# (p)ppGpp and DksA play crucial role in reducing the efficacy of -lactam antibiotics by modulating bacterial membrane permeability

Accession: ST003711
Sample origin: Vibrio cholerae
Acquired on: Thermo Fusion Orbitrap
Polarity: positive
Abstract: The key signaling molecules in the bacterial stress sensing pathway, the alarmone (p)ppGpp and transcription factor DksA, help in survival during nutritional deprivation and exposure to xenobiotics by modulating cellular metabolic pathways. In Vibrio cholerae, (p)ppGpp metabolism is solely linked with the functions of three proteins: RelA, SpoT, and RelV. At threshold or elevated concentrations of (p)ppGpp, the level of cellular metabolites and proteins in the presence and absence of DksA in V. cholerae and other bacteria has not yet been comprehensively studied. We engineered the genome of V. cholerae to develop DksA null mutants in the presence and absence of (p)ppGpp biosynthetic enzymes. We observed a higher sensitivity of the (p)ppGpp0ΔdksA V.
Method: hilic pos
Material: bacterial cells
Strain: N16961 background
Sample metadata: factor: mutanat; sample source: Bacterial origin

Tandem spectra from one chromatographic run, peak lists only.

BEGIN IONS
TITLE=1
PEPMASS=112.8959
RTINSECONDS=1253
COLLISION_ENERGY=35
84.0395 35
112.8960 100
END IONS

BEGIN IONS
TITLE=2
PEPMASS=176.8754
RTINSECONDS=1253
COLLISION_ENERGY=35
55.4948 19
56.3219 17
72.5145 23
78.2251 20
79.6001 20
97.0309 20
119.7508 20
135.5899 19
173.5459 57
176.8757 100
END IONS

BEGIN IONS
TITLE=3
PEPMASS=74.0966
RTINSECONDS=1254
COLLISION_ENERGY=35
56.1174 6
74.0969 100
END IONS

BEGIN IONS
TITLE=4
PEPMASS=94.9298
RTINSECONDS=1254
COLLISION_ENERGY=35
53.3794 33
53.9976 100
62.4707 36
68.1992 31
70.4584 33
76.7127 30
83.4320 32
87.5833 35
END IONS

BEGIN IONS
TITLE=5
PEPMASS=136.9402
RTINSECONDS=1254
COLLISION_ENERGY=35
51.6733 47
53.4316 50
71.4881 43
72.4221 52
75.5885 46
81.0703 100
116.7451 48
122.4655 51
END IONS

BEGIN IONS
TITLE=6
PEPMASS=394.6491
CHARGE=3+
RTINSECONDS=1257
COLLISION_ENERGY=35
112.4298 8
112.8963 100
114.8934 29
173.5473 28
176.8757 9
377.2641 12
491.4737 8
548.9019 8
617.2095 8
662.0057 8
END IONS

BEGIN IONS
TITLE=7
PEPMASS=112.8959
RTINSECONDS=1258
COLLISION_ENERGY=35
85.0414 20
112.8960 100
END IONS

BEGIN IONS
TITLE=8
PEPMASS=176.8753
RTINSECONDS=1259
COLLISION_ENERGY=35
51.3452 16
51.3543 18
54.2504 18
58.9660 16
69.8531 17
76.4002 17
99.9271 17
141.5476 16
173.5359 42
176.8762 100
END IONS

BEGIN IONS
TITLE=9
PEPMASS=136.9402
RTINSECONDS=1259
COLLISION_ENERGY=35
81.0702 100
95.0861 68
98.0949 47
END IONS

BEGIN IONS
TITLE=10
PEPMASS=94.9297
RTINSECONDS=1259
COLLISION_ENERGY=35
53.9977 100
54.0341 52
84.9203 48
END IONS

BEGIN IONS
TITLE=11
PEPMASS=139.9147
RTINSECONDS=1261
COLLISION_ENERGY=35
53.9001 62
68.0487 52
69.0337 100
101.9431 45
END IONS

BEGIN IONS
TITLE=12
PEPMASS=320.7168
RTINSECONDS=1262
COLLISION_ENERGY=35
82.0831 8
94.9298 9
95.0339 6
108.9120 7
112.8962 100
114.8935 47
129.8395 7
129.9659 7
186.2257 7
198.0021 7
END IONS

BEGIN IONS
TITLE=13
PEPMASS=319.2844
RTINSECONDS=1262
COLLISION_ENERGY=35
55.0487 11
59.0494 18
94.9300 19
100.9402 12
112.8962 100
145.9518 10
152.1433 12
165.1686 11
196.9969 11
287.3436 14
END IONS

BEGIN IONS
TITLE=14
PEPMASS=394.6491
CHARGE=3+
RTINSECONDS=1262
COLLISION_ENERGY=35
57.9831 7
71.6298 7
112.8962 100
114.8935 24
176.8760 7
377.2642 11
416.0543 7
534.0492 7
615.0189 7
617.2062 8
END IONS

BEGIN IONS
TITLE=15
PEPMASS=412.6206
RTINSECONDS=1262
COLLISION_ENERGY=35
57.9980 9
59.9292 10
100.9363 9
112.8963 100
114.8937 70
176.8759 25
262.7582 14
264.9345 10
END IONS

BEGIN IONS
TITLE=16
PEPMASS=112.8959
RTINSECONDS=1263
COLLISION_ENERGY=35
52.0301 22
109.0962 23
112.8960 100
END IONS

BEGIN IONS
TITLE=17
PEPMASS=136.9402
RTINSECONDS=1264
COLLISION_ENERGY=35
65.0960 44
65.9555 49
81.0701 100
106.0307 50
END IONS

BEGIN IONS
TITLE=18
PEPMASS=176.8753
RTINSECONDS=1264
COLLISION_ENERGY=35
50.2848 32
50.7347 33
52.2865 30
52.9405 28
53.4155 40
91.0082 32
176.8760 100
END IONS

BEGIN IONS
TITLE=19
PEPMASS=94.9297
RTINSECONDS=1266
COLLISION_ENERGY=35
53.8551 31
53.9976 100
60.5095 32
72.1870 29
74.1375 29
82.3631 30
84.0183 27
88.8407 28
END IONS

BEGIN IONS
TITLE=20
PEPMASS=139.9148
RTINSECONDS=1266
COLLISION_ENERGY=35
69.0338 100
71.9511 41
98.9974 40
105.1405 37
END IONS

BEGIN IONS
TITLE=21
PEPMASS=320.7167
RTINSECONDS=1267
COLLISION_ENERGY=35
72.8767 8
73.0054 7
74.0013 8
74.0059 8
94.9298 10
112.8962 100
114.8938 37
123.0390 7
140.0225 8
END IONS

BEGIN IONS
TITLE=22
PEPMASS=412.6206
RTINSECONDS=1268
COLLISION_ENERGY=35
58.9222 9
69.9760 8
86.9476 9
92.0947 8
102.8981 8
109.1244 8
112.8963 100
114.8937 46
176.8758 17
339.2347 9
END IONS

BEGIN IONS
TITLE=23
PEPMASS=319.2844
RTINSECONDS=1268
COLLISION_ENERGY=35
50.9018 12
61.9066 11
94.9299 31
111.0853 11
112.8963 100
163.1342 13
178.8188 11
219.1002 11
END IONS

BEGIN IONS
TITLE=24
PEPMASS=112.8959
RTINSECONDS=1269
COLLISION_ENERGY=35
52.9236 24
53.9113 27
90.8875 24
112.8961 100
END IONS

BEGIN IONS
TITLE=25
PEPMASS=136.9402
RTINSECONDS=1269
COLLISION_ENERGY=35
55.0509 51
69.0691 50
81.0700 100
END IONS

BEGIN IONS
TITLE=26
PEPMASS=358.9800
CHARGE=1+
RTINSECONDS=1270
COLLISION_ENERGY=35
59.9905 12
67.0846 6
88.0220 66
116.0533 100
229.9736 16
249.0244 6
292.9201 6
339.7954 7
352.6837 7
358.9812 69
END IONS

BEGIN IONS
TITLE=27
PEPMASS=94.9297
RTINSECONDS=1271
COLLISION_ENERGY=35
53.9977 100
54.0341 64
73.0889 50
END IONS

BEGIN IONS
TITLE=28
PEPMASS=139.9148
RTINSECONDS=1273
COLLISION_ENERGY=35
50.6702 43
55.2346 40
68.3339 38
69.0338 100
83.1787 52
113.8025 45
136.4678 43
138.1763 44
END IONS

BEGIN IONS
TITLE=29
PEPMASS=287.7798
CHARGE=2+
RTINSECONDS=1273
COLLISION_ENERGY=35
55.6614 8
63.1230 8
70.4817 9
112.8962 100
134.0601 8
139.9150 11
177.7477 10
208.0024 8
493.9732 10
558.9927 11
END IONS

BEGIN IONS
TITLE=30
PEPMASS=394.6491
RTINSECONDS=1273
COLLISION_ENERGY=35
112.8963 100
114.8934 33
208.1728 8
281.9989 10
300.8953 8
377.2646 15
END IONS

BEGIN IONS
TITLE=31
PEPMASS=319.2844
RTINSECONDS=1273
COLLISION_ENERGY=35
59.0494 17
65.9518 13
94.9296 15
97.0979 11
112.8962 100
201.0108 11
205.9769 11
END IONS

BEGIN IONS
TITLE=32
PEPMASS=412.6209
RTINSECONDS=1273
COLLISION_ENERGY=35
58.0137 9
62.9322 8
112.8963 100
114.8936 53
148.0602 8
176.8759 11
230.9558 8
262.7588 9
313.3391 8
364.9147 8
END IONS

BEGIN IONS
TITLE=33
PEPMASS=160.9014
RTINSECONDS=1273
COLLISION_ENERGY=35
53.4741 100
53.7713 88
57.6556 78
64.1908 83
79.7466 89
97.8044 97
128.4134 87
END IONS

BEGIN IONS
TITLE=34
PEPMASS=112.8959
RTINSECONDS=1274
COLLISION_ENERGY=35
59.0163 26
68.9229 24
112.8960 100
END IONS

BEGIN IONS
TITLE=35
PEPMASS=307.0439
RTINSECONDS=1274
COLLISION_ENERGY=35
73.0991 43
94.8616 42
97.0878 39
112.8962 100
135.8188 45
149.0235 60
189.8051 40
271.2904 41
END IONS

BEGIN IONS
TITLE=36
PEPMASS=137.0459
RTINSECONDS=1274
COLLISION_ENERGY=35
51.4867 86
52.5604 95
55.8323 78
57.1774 82
65.4491 100
66.1396 88
80.4523 74
81.0701 83
115.6736 81
127.4599 93
END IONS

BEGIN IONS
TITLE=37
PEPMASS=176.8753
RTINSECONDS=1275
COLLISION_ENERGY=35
66.9860 23
92.8800 24
149.9773 33
149.9917 47
149.9990 30
176.8758 100
END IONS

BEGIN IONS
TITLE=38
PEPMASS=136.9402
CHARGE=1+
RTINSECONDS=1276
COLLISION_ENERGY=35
63.0933 64
69.9925 60
70.0536 75
81.0701 100
END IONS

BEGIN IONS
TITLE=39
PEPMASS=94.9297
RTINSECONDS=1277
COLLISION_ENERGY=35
53.9977 100
54.0341 38
94.9300 36
END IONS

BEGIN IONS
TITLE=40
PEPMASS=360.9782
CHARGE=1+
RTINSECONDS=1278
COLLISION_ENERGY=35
59.9906 12
76.9267 10
88.0220 68
94.9300 17
112.8962 100
116.0534 90
173.1092 10
231.9709 18
246.1659 9
360.9781 59
END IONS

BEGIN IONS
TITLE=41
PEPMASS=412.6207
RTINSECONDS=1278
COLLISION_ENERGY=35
71.8770 8
94.0260 9
112.8962 100
114.8937 52
258.8021 10
262.7582 16
290.1140 10
332.2794 10
END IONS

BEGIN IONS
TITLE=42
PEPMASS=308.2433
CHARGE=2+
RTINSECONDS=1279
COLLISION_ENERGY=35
57.0337 100
59.0494 31
149.9759 27
149.9829 36
149.9975 39
157.1228 28
173.5458 62
176.8754 54
291.2171 34
542.4312 27
END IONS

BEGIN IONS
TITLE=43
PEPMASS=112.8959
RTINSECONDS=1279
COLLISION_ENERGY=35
56.0498 16
57.0323 17
62.9508 17
84.9821 16
101.0091 20
112.8962 100
END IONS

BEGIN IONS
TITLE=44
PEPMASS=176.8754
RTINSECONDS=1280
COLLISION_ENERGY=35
53.0415 30
65.9284 29
76.0537 29
118.0868 37
144.9647 33
150.9720 31
176.8757 100
END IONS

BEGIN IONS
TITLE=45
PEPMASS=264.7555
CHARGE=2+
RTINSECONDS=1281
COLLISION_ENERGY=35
64.0289 11
98.6227 12
112.8963 75
114.8935 100
116.8913 14
149.9614 11
149.9684 14
149.9754 13
149.9824 13
149.9967 15
END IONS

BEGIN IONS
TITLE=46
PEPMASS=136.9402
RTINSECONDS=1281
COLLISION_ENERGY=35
53.0300 40
81.0702 100
95.0862 49
113.0532 41
END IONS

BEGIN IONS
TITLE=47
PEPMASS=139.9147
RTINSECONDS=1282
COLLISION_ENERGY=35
55.8822 82
69.7850 100
84.7417 80
88.8538 82
92.2046 92
99.4473 99
END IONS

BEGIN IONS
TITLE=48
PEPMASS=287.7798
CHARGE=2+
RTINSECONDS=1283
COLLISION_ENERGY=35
60.5494 8
76.5201 9
79.5053 10
105.7845 9
112.8963 100
139.9149 13
219.2765 9
310.3244 7
381.8555 9
460.9375 8
END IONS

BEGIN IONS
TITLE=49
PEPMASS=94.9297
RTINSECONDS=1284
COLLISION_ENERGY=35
52.6422 39
53.9154 36
53.9976 100
71.8319 35
83.7906 32
END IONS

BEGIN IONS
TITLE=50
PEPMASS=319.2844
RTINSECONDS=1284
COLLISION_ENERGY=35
59.0494 15
94.9300 12
102.8517 10
112.8963 100
236.9798 10
END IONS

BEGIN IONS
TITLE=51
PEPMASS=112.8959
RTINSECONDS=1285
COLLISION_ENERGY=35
53.1203 30
56.4800 27
58.5413 30
60.2938 31
80.8468 33
112.8960 100
END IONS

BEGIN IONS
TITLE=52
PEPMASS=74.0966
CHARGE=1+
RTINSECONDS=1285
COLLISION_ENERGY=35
68.8118 5
74.0968 100
END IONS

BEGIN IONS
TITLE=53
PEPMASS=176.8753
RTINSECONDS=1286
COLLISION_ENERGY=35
67.9514 32
151.1120 33
152.9733 30
176.8759 100
END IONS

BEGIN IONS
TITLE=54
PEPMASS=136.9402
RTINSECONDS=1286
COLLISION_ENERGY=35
60.0615 67
81.0702 100
END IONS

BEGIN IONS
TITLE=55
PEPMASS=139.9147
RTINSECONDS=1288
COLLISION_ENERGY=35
54.1301 64
56.4842 74
68.7069 70
69.0337 100
92.8042 71
96.0684 62
108.4918 66
123.7896 58
137.4299 71
137.5360 67
END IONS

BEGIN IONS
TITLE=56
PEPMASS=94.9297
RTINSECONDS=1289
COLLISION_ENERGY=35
51.2907 36
53.9469 39
53.9976 100
55.6479 35
56.3804 40
84.6408 36
92.5635 34
END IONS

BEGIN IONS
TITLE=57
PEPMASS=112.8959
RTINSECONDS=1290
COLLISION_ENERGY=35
60.2191 29
63.8420 24
72.0425 30
78.3190 30
86.2984 28
100.3786 22
112.8960 100
END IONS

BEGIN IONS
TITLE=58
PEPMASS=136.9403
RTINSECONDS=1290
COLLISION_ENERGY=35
56.0633 76
59.7260 89
62.5469 76
81.0703 100
104.3412 81
108.7133 75
END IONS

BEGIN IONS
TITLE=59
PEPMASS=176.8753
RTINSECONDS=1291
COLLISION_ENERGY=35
85.0566 30
90.0910 35
108.9047 32
113.9613 30
137.1237 32
176.8757 100
END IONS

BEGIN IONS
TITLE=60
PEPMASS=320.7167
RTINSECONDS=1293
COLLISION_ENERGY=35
94.9299 13
112.8963 100
114.8937 42
168.7891 7
277.1508 9
300.6720 8
END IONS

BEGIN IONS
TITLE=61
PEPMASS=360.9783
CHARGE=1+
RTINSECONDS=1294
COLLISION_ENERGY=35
58.0287 10
59.9905 14
88.0220 49
112.8962 93
114.8936 10
116.0533 100
118.0489 10
178.8289 10
233.2707 10
360.9785 54
END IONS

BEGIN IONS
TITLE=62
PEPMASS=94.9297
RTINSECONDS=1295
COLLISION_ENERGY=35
53.9976 100
54.0341 95
58.0197 60
69.8869 46
88.0995 68
END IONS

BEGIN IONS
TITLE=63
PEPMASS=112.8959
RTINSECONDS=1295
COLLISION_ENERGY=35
53.0472 22
53.9382 24
88.0219 23
95.9846 25
103.1036 22
112.8961 100
END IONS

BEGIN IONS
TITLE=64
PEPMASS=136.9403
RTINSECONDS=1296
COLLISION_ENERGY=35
52.5658 97
60.5118 89
62.5225 86
64.4131 84
76.0704 100
91.1438 88
104.5669 91
112.2139 89
119.3461 87
130.5825 93
END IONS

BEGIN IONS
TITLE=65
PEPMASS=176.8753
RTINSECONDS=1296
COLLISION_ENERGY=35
67.9710 46
69.0116 42
149.9629 45
149.9760 85
149.9902 60
149.9972 61
150.0047 57
176.8760 100
END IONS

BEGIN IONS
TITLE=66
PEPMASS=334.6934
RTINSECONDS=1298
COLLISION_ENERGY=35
59.9072 4
69.0369 6
84.8709 5
103.0109 4
112.8962 100
157.9083 5
168.9632 4
225.2580 4
239.0560 5
274.1158 4
END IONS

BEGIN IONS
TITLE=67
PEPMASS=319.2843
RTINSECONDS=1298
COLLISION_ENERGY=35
56.9089 8
59.0494 15
94.9299 10
98.8938 8
112.8963 100
115.8619 9
124.0627 8
160.9439 9
257.8623 9
END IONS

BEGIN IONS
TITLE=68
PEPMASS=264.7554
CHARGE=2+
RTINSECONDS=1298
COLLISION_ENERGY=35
57.1903 12
111.9217 10
112.8962 68
114.8936 100
116.8913 19
149.9807 10
149.9951 11
150.0014 13
160.7546 10
383.7234 10
END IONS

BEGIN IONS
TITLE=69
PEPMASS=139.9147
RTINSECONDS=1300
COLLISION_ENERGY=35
56.1238 91
56.8804 93
67.4324 90
78.3771 84
78.4521 100
85.2873 93
111.7365 92
119.1102 92
127.4224 89
END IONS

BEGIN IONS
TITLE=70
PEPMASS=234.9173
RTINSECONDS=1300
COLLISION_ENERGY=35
58.9269 27
59.0493 41
77.0104 28
101.0600 100
117.1164 31
136.9405 58
160.9018 35
END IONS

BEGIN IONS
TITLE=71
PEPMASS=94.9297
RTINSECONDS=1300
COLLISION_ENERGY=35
53.9977 100
54.0340 24
58.0433 26
69.0911 33
END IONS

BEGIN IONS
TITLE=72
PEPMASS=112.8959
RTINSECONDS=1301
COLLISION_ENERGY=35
55.2048 26
68.9157 24
85.1932 21
109.7035 24
112.8960 100
END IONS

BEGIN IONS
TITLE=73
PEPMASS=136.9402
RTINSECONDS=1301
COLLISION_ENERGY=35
56.1163 59
58.3508 61
58.4712 55
63.4311 76
72.7454 77
79.4775 61
81.0701 100
96.6156 64
END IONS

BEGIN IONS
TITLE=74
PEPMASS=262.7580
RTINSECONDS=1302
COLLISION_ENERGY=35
59.0494 10
103.0756 4
112.8962 100
114.8934 45
119.9429 5
149.9695 4
149.9834 7
149.9908 5
189.9521 5
258.2075 5
END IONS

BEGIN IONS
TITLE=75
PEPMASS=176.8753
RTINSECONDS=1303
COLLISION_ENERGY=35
57.4230 37
62.0811 41
83.7523 37
88.2914 39
108.8367 42
125.6232 39
139.6208 41
150.8022 40
173.5481 100
176.8757 79
END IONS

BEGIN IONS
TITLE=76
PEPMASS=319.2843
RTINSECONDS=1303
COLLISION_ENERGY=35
59.0494 13
67.0448 12
94.9300 24
112.8962 100
152.8776 13
202.7608 13
END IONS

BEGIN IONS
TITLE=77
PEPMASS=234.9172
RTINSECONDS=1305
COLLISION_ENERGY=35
50.9359 25
56.0711 27
57.0337 26
59.0493 36
101.0600 100
105.8469 26
136.9404 83
139.9313 28
144.9615 32
END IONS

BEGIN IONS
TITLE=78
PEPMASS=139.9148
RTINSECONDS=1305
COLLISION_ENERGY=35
69.0337 100
75.2728 60
128.0103 64
END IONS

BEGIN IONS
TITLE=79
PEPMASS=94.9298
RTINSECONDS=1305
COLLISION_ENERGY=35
53.9977 100
54.0340 64
END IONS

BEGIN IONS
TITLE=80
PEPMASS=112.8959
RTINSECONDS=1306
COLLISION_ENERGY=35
55.7985 26
67.6395 24
73.5555 31
91.4320 31
103.6412 29
112.8961 100
END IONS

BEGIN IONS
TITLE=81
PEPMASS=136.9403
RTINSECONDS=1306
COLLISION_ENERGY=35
52.9934 61
81.0701 100
91.9263 54
100.8732 52
END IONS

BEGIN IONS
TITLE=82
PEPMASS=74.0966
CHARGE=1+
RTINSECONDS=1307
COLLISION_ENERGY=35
72.0352 5
74.0968 100
END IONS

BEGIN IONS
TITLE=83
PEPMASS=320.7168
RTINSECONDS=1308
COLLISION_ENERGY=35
55.6436 8
68.7511 9
74.2542 9
94.9300 8
98.2382 8
100.3069 8
112.8962 100
114.8938 41
126.2251 8
173.5348 14
END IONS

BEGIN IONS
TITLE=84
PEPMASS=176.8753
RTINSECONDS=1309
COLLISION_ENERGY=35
53.0240 46
58.0293 44
115.9901 52
176.8757 100
END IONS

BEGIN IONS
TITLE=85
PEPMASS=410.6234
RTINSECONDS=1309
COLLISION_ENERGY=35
89.1102 7
92.0388 7
112.8962 100
114.8934 26
222.0884 8
262.7582 11
322.7236 7
END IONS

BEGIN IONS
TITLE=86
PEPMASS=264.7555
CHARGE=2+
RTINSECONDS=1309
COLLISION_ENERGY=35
68.9559 11
82.6725 9
112.8962 77
114.8935 100
116.8912 10
148.5281 9
173.5347 30
202.9536 10
387.1953 9
516.2693 9
END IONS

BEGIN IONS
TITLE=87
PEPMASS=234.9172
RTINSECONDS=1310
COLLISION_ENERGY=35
56.9723 40
59.0495 54
61.0696 38
67.0242 33
101.0600 89
136.9407 100
157.2061 34
177.1915 37
END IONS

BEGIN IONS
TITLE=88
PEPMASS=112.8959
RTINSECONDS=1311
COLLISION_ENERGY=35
56.0496 38
70.0656 34
71.0935 28
97.1023 29
112.8959 100
END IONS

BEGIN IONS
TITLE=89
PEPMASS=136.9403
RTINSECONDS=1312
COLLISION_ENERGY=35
59.1718 86
78.7181 72
81.0703 100
126.0702 78
END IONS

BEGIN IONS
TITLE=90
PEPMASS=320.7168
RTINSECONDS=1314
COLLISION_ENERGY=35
63.9657 6
94.9301 7
109.9236 6
112.8961 100
114.8934 40
175.9032 7
193.9312 8
219.2721 7
318.7342 7
END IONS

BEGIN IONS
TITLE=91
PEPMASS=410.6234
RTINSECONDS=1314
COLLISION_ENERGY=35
112.8962 100
114.8934 22
179.9389 7
224.2814 7
260.7616 9
262.7588 7
281.0132 7
282.1689 7
323.0455 6
408.6984 7
END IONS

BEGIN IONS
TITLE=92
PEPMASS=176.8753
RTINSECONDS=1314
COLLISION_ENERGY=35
55.6415 42
61.8453 37
66.5660 39
74.7300 36
80.8388 38
97.0759 43
99.4071 38
176.8762 100
END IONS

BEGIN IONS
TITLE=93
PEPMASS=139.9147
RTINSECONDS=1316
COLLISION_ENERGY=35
62.7443 53
67.1590 48
69.0338 100
77.6960 47
117.5783 57
126.4700 52
END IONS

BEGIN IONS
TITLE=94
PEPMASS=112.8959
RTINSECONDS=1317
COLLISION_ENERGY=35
63.0779 27
69.0614 26
96.1266 23
112.8961 100
END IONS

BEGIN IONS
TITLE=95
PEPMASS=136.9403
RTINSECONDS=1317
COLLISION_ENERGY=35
64.0867 39
81.0637 44
81.0702 100
101.9928 43
118.8502 42
END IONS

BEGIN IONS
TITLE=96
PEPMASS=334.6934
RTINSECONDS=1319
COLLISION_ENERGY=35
64.8075 4
65.3465 4
96.3372 5
112.8962 100
116.8010 4
124.7881 5
136.1675 6
186.8304 4
187.7310 4
251.5511 4
END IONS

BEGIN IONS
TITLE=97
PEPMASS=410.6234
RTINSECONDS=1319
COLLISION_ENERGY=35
55.9183 5
67.9483 5
112.8962 100
114.8933 29
190.9528 5
196.8899 6
262.7587 7
285.9846 6
292.2076 6
384.3779 6
END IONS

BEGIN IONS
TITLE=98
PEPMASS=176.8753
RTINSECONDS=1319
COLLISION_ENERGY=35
50.2225 33
51.4202 31
58.6993 35
72.3716 34
81.5287 35
81.5317 31
100.1043 34
116.5999 34
163.7100 39
173.5339 100
END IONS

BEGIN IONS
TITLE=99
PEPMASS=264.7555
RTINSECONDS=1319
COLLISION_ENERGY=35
53.9440 10
106.9419 13
112.8962 74
114.8936 100
116.8915 17
125.9135 10
155.8265 10
167.1863 12
188.1603 12
249.1443 11
END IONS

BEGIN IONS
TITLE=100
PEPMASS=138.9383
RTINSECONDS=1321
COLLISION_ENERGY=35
50.9261 26
56.0133 30
58.0178 39
61.9513 28
69.0337 100
69.8981 27
115.1034 29
131.1195 33
END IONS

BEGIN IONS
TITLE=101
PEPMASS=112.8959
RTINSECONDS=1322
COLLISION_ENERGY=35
51.9917 19
70.0653 23
109.0920 22
112.8962 100
END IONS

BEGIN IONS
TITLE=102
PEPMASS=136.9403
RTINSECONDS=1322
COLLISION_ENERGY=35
81.0702 100
100.8987 80
END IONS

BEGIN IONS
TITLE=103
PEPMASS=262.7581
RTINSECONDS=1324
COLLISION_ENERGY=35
53.9900 5
57.0700 5
58.0734 5
59.0494 17
60.0527 6
65.9912 5
112.8962 100
114.8935 63
END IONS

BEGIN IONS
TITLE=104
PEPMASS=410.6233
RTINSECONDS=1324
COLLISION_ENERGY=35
51.9440 6
99.0724 6
109.0534 6
112.8962 100
113.0138 6
114.8935 23
168.0733 6
190.9232 7
242.8147 8
262.7580 7
END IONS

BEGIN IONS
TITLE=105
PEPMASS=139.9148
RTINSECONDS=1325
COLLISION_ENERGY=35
55.9010 61
61.0393 65
69.0337 100
76.9977 83
80.0592 60
END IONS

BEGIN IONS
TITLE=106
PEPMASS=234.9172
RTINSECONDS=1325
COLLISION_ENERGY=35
57.0338 39
59.0494 42
101.0599 100
136.9405 80
END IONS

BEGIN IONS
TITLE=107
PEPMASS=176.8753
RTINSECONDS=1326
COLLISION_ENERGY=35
79.0541 44
96.0708 46
98.9518 43
116.8387 43
143.0859 50
176.8753 100
END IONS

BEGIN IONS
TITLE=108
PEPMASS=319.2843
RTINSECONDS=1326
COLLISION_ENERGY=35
55.0334 13
59.0494 12
69.0754 11
94.9299 18
112.8962 100
212.7562 13
296.0409 14
END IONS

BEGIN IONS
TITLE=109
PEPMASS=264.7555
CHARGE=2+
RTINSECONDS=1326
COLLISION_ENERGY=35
53.6277 9
60.4351 9
60.6419 10
112.8963 72
114.8935 100
116.8914 13
139.8763 10
173.5466 33
313.2049 9
317.4427 9
END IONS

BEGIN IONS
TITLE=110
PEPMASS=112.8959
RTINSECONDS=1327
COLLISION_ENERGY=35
60.1348 17
74.2834 16
74.3524 18
83.0274 17
83.2372 15
96.1468 18
102.2905 17
112.8960 100
END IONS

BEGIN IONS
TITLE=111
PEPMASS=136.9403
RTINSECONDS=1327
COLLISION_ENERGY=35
50.9193 29
72.9029 34
73.0134 30
81.0702 100
END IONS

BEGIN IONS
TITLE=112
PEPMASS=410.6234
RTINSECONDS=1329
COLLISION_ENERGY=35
64.0393 5
101.8486 6
112.8962 100
114.8932 21
262.7598 7
326.1289 5
388.0637 6
END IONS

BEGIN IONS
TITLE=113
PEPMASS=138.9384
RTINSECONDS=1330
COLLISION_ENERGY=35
50.0275 26
63.8939 27
69.0337 100
110.1387 25
END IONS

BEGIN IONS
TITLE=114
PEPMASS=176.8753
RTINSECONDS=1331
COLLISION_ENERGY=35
53.0167 55
69.9955 53
118.1405 54
144.8189 60
176.8758 100
END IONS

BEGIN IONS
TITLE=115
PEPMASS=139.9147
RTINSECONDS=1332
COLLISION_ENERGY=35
69.0337 100
82.9206 47
104.9537 45
135.0214 53
END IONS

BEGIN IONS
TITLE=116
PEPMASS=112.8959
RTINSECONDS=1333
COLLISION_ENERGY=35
54.8931 22
86.9258 21
112.8961 100
END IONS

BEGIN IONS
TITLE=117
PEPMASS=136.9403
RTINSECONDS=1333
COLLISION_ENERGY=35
53.0035 73
81.0700 100
95.0856 94
98.9845 76
101.8658 74
103.9614 70
131.8241 70
END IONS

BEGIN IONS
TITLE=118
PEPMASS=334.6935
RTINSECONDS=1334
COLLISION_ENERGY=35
51.2253 4
51.5385 5
54.5535 5
54.5550 4
55.5462 4
68.6080 4
110.3226 4
111.5604 4
112.8962 100
211.2051 4
END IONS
